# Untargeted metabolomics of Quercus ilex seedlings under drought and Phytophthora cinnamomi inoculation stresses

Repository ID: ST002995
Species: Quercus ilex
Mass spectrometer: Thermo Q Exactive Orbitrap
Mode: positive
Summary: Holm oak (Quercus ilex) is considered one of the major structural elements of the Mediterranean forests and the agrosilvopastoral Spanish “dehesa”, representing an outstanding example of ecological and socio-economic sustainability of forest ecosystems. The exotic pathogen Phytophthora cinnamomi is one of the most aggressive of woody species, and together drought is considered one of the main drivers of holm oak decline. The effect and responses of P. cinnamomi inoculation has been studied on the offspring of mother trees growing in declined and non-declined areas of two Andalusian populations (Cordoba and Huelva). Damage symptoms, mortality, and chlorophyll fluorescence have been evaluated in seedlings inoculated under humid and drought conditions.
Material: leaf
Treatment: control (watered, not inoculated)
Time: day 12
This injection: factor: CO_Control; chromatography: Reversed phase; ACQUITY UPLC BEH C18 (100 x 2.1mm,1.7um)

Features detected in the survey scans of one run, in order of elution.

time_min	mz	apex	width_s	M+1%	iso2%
0.17	116.9857	2.8e6	14	-	-
0.21	118.0860	6.5e6	23	-	-
0.36	196.0026	3.5e6	23	-	-
0.36	184.9852	3.2e6	23	5	38
0.36	161.9692	3.2e6	23	-	-
0.36	175.9849	2.5e6	4	4	38
0.36	150.9686	2.2e6	3	-	-
0.36	116.9717	1.8e6	22	-	-
0.36	164.9841	1.5e6	2	-	-
0.37	191.9716	4.3e6	3	-	-
0.37	104.9631	3.7e6	23	-	-
0.37	132.9580	3.4e6	3	-	-
0.37	141.9584	2.7e6	3	-	-
0.37	167.9712	2.4e6	23	-	-
0.37	118.9788	1.7e6	23	-	-
0.38	86.9923	8.6e6	1	-	-
0.38	125.0386	3.7e6	3	-	-
0.38	149.0023	3.2e6	4	-	-
0.38	111.0230	2.9e6	3	-	-
0.38	121.0074	1.8e6	4	-	-
0.38	184.9693	1.3e7	1	-	-
0.38	129.0192	9.3e6	2	-	-
0.38	202.9799	5.0e6	1	-	-
0.38	216.9955	4.1e6	1	-	-
0.38	170.9900	4.0e6	2	-	-
0.38	156.9744	2.5e6	2	-	-
0.38	186.9670	2.3e6	1	-	-
0.38	185.0056	2.2e6	1	-	-
0.39	121.0225	9.9e6	1	-	-
0.39	284.9703	4.5e6	1	-	-
0.39	270.9547	3.7e6	1	-	-
0.39	263.9408	1.7e6	1	-	-
0.39	298.9860	1.7e6	2	-	-
0.39	107.0071	6.6e6	1	-	-
0.40	156.0502	2.7e6	2	-	-
0.40	157.0147	2.3e6	2	-	-
0.40	160.0451	1.1e7	3	12	18
0.40	174.0608	4.4e6	3	-	-
0.40	172.9876	3.2e6	3	-	-
0.40	152.0358	1.9e6	2	-	-
0.40	261.0452	1.6e6	2	-	-
0.40	84.0112	1.6e6	2	-	-
0.41	100.0241	1.3e7	2	-	-
0.41	162.9910	1.1e7	2	-	-
0.41	223.9886	7.6e6	2	25	32
0.41	245.9412	5.6e6	2	-	-
0.41	384.9245	3.4e6	2	39	-
0.41	416.9512	3.1e6	2	-	-
0.41	270.9448	2.8e6	2	-	-
0.41	314.9529	2.8e6	3	-	-
0.41	304.9687	2.1e6	2	-	-
0.41	332.9636	1.9e6	3	-	-
0.41	181.0015	1.9e6	2	-	-
0.41	260.9938	1.9e6	2	-	-
0.41	286.9675	1.8e6	2	-	-
0.41	130.0039	1.8e6	2	-	-
0.41	410.9227	1.8e6	2	-	-
0.41	188.0400	1.8e6	3	-	-
0.41	256.9296	1.7e6	2	-	-
0.41	205.0040	1.6e6	2	-	-
0.41	417.9528	1.5e6	2	-	-
0.41	240.9168	1.5e6	2	-	-
0.41	144.9806	1.4e6	2	-	-
0.41	124.0144	1.3e7	2	8	-
0.41	152.0456	1.1e7	2	16	-
0.41	300.9738	8.1e6	2	-	-
0.41	166.0247	8.0e6	2	16	-
0.41	70.9794	7.9e6	2	-	-
0.41	73.0132	7.7e6	2	13	-
0.41	117.9455	7.6e6	3	-	-
0.41	143.9965	7.2e6	2	-	-
0.41	268.9474	7.2e6	3	-	-
0.41	115.9882	6.9e6	2	-	-
0.41	248.9763	6.7e6	2	17	17
0.41	400.9381	6.7e6	2	-	-
0.41	152.0092	6.7e6	2	-	-
0.41	115.0238	6.2e6	2	-	-
0.41	159.0499	6.1e6	2	-	-
0.41	382.9275	5.8e6	3	-	-
0.41	163.9872	5.6e6	3	-	-
0.41	107.0369	5.6e6	3	-	-
0.41	109.0344	5.4e6	3	-	-
0.41	231.9256	5.2e6	2	19	19
0.41	263.9518	4.8e6	2	-	-
0.41	402.9355	4.8e6	2	44	15
0.41	249.9361	4.8e6	2	-	-
0.41	236.9940	4.8e6	2	-	-
0.41	158.9719	4.5e6	3	-	-
0.41	269.9481	4.0e6	3	-	-
0.41	383.9285	4.0e6	2	-	-
0.41	222.9783	3.9e6	2	-	-
0.41	70.9976	3.7e6	2	-	-
0.41	301.9746	3.7e6	2	-	-
0.41	231.0345	3.5e6	3	-	-
0.41	174.0244	3.1e6	3	-	-
0.41	496.9077	2.9e6	2	-	-
0.41	497.9090	2.7e6	2	-	-
0.41	251.1597	2.6e6	2	-	-
0.41	77.0081	2.4e6	2	-	-
0.41	108.9619	1.8e6	2	-	-
0.41	166.9860	1.8e6	2	-	-
0.41	177.9664	1.8e6	2	-	-
0.41	251.0096	1.8e6	2	-	-
0.41	240.9525	1.7e6	3	-	-
0.41	272.9521	1.6e6	3	-	-
0.41	72.0806	1.5e6	2	-	-
0.41	193.0555	1.5e6	2	-	-
0.41	171.9913	1.4e6	3	-	-
0.41	312.9199	1.4e6	2	-	-
0.41	229.0040	1.4e6	2	-	-
0.42	140.9614	1.3e7	3	-	-
0.42	149.9716	1.2e7	3	-	-
0.42	256.0147	9.8e6	2	25	29
0.42	129.0030	9.2e6	2	-	-
0.42	234.9608	8.1e6	2	13	13
0.42	288.9552	6.8e6	3	25	-
0.42	82.0136	6.3e6	3	-	-
0.42	287.9588	6.3e6	3	-	-
0.42	414.9537	6.2e6	2	-	-
0.42	401.9390	4.7e6	2	-	-
0.42	173.0655	4.2e6	2	-	-
0.42	198.9395	4.2e6	2	-	-
0.42	302.9707	3.6e6	2	-	-
0.42	135.9561	3.5e6	3	-	-
0.42	170.0295	3.1e6	3	-	-
0.42	328.9684	2.8e6	2	-	-
0.42	415.9546	2.8e6	3	-	-
0.42	498.9061	2.8e6	2	45	-
0.42	106.9630	2.7e6	2	-	-
0.42	468.9130	2.6e6	2	-	-
0.42	398.9050	2.3e6	2	-	-
0.42	469.9139	2.2e6	2	-	-
0.42	239.9662	2.2e6	2	-	-
0.42	344.9463	2.2e6	2	-	-
0.42	470.9116	2.1e6	2	-	-
0.42	330.9307	2.0e6	2	-	-
0.42	118.0347	1.9e6	3	-	-
0.42	277.9676	1.8e6	2	-	-
0.42	262.9919	1.8e6	3	-	-
0.42	124.0242	1.6e6	3	-	-
0.42	89.1071	1.5e6	3	-	-
0.42	346.9792	1.4e6	3	-	-
0.42	258.9277	1.4e6	2	-	-
0.42	127.0342	1.6e6	3	-	-
0.42	582.8934	1.5e6	2	-	-
0.43	268.9599	4.3e6	1	-	-
0.43	199.1074	3.8e6	2	-	-
0.43	334.9107	3.2e6	1	-	-
0.43	154.9798	3.0e6	1	-	-
0.43	168.9954	2.5e6	1	-	-
0.43	156.0418	2.1e6	1	-	-
0.43	282.9757	2.0e6	1	-	-
0.43	192.9921	2.0e6	2	-	-
0.43	386.9236	1.5e6	2	-	-
0.44	288.9179	1.1e7	1	-	-
0.44	304.8918	1.1e7	1	-	-
0.44	213.0745	1.1e7	1	-	-
0.44	204.9567	9.6e6	1	9	15
0.44	320.8657	7.9e6	1	-	-
0.44	236.9043	6.0e6	1	-	-
0.44	235.0564	5.6e6	1	-	-
0.44	272.9440	5.6e6	1	-	-
0.44	220.9303	4.0e6	1	-	-
0.44	185.0417	3.6e6	3	-	-
0.44	219.0825	2.2e6	1	-	-
0.44	238.9023	1.5e6	1	-	-
0.45	266.1594	1.2e7	3	12	-
0.45	326.8863	1.1e7	1	-	-
0.45	394.8736	8.2e6	1	-	-
0.45	158.9638	7.7e6	1	-	-
0.45	310.9124	7.3e6	1	-	-
0.45	206.8856	7.2e6	1	-	-
0.45	260.8971	6.4e6	1	-	-
0.45	197.1007	4.1e6	2	10	-
0.45	218.0422	3.4e6	2	-	-
0.45	244.9233	3.0e6	1	-	-
0.45	262.0683	1.8e6	1	-	-
0.45	144.0630	2.6e6	1	-	-
0.45	196.8776	2.3e6	1	-	-
0.46	249.0450	1.1e7	1	-	-
0.46	225.0341	9.9e6	1	-	-
0.46	106.0495	6.6e6	1	-	-
0.46	105.1038	5.3e6	2	-	-
0.46	180.9035	2.8e6	1	-	-
0.46	158.9216	2.5e6	1	-	-
0.46	177.0243	2.3e6	1	-	-
0.46	142.9477	1.9e6	1	-	-
0.46	103.6064	1.4e6	1	-	-
0.46	266.0917	1.2e7	1	-	-
0.46	155.0424	8.9e6	1	-	-
0.46	274.0890	7.6e6	1	-	-
0.46	169.0579	5.2e6	1	-	-
0.46	171.0834	5.1e6	1	-	-
0.46	335.1518	3.4e6	1	-	-
0.46	185.0321	3.2e6	1	-	-
0.46	171.0162	2.4e6	1	-	-
0.46	309.0576	1.7e6	1	-	-
0.47	279.0472	8.5e6	2	-	-
0.47	156.0764	8.3e6	2	-	-
0.47	122.0809	7.4e6	2	-	-
